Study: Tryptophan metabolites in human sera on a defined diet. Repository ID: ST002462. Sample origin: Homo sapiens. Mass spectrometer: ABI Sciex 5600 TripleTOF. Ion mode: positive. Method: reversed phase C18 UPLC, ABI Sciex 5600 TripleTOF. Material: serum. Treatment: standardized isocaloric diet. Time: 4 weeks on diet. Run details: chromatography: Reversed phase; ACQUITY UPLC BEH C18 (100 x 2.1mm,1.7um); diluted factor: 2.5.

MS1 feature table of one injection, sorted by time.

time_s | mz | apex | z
849 | 267.678 | 1.4e3 | 2
851 | 496.400 | 2.1e5 | 1
851 | 437.381 | 1.3e3 | -
853 | 424.325 | 2.2e3 | 2
853 | 476.356 | 1.9e3 | -
853 | 365.179 | 1.6e3 | 1
853 | 432.323 | 1.3e3 | -
853 | 474.372 | 9.9e2 | -
853 | 421.847 | 7.9e2 | -
853 | 269.239 | 7.9e2 | -
856 | 443.318 | 5.2e3 | -
856 | 445.369 | 2.5e3 | -
856 | 401.336 | 2.1e3 | -
856 | 461.344 | 1.4e3 | -
856 | 281.279 | 1.4e3 | -
856 | 402.309 | 1.3e3 | 2
856 | 447.402 | 1.3e3 | -
856 | 357.306 | 7.9e2 | -
858 | 320.293 | 5.7e3 | -
860 | 335.165 | 1.2e4 | 1
860 | 313.180 | 2.8e3 | -
860 | 205.107 | 1.9e3 | 1
860 | 477.376 | 1.7e3 | -
860 | 149.037 | 1.3e3 | -
860 | 303.267 | 1.2e3 | -
863 | 480.367 | 2.9e3 | -
863 | 219.198 | 1.8e3 | 1
863 | 494.903 | 1.0e3 | 2
865 | 284.327 | 6.3e4 | 1
865 | 438.352 | 4.7e3 | -
865 | 481.406 | 3.8e3 | -
865 | 482.376 | 1.2e3 | -
865 | 486.389 | 1.0e3 | 2
865 | 353.220 | 8.9e2 | -
867 | 298.308 | 6.2e3 | -
867 | 475.366 | 2.1e3 | 2
867 | 473.388 | 7.8e2 | -
869 | 483.424 | 2.8e3 | -
869 | 445.349 | 1.5e3 | -
869 | 465.415 | 9.8e2 | -
869 | 472.888 | 7.9e2 | -
872 | 320.294 | 9.4e3 | 1
872 | 280.295 | 5.6e3 | 1
872 | 301.176 | 5.1e3 | 1
872 | 308.331 | 3.4e3 | -
872 | 348.329 | 2.2e3 | 1
872 | 263.267 | 9.8e2 | 1
874 | 449.344 | 2.3e3 | -
874 | 489.342 | 1.9e3 | 1
874 | 297.277 | 9.2e2 | -
874 | 283.274 | 8.8e2 | -
876 | 413.317 | 5.9e3 | 1
876 | 257.276 | 2.6e3 | 1
876 | 395.268 | 1.4e3 | 1
876 | 453.350 | 1.3e3 | 2
879 | 479.320 | 6.6e3 | 1
879 | 465.339 | 2.9e3 | 1
879 | 425.342 | 2.8e3 | 1
879 | 407.328 | 1.8e3 | 1
883 | 464.369 | 3.1e3 | -
883 | 447.364 | 1.7e3 | -
883 | 431.333 | 1.7e3 | 1
886 | 359.337 | 8.5e2 | -
888 | 479.322 | 1.3e4 | -
888 | 457.337 | 7.7e3 | 1
888 | 474.365 | 2.0e3 | -
888 | 347.300 | 8.9e2 | -
888 | 409.316 | 8.0e2 | 2
890 | 228.257 | 4.6e3 | -
890 | 324.328 | 1.3e3 | 1
890 | 346.312 | 1.2e3 | -
897 | 451.220 | 5.2e3 | 1
897 | 473.205 | 2.0e3 | -
899 | 352.288 | 5.3e3 | 1
899 | 194.136 | 1.1e3 | -
899 | 153.106 | 9.9e2 | -
899 | 306.277 | 7.9e2 | -
902 | 463.396 | 8.9e2 | -
902 | 324.328 | 8.6e2 | -
904 | 478.389 | 1.3e3 | -
904 | 471.376 | 8.4e2 | -
911 | 493.338 | 9.0e3 | 1
911 | 471.353 | 4.6e3 | -
911 | 410.813 | 1.4e3 | 2
911 | 323.258 | 1.1e3 | -
913 | 155.121 | 1.1e3 | -
915 | 254.276 | 1.1e4 | 1
915 | 352.287 | 2.7e3 | -
915 | 409.306 | 2.0e3 | -
915 | 401.337 | 1.6e3 | 1
915 | 194.135 | 1.2e3 | -
918 | 310.345 | 1.0e5 | -
918 | 311.350 | 3.6e4 | 1
918 | 333.318 | 1.4e3 | -
918 | 309.368 | 1.1e3 | -
920 | 293.317 | 2.9e3 | 1
920 | 332.331 | 1.4e3 | -
922 | 56.053 | 1.6e3 | 1
922 | 416.365 | 1.5e3 | -
922 | 315.211 | 1.5e3 | 1
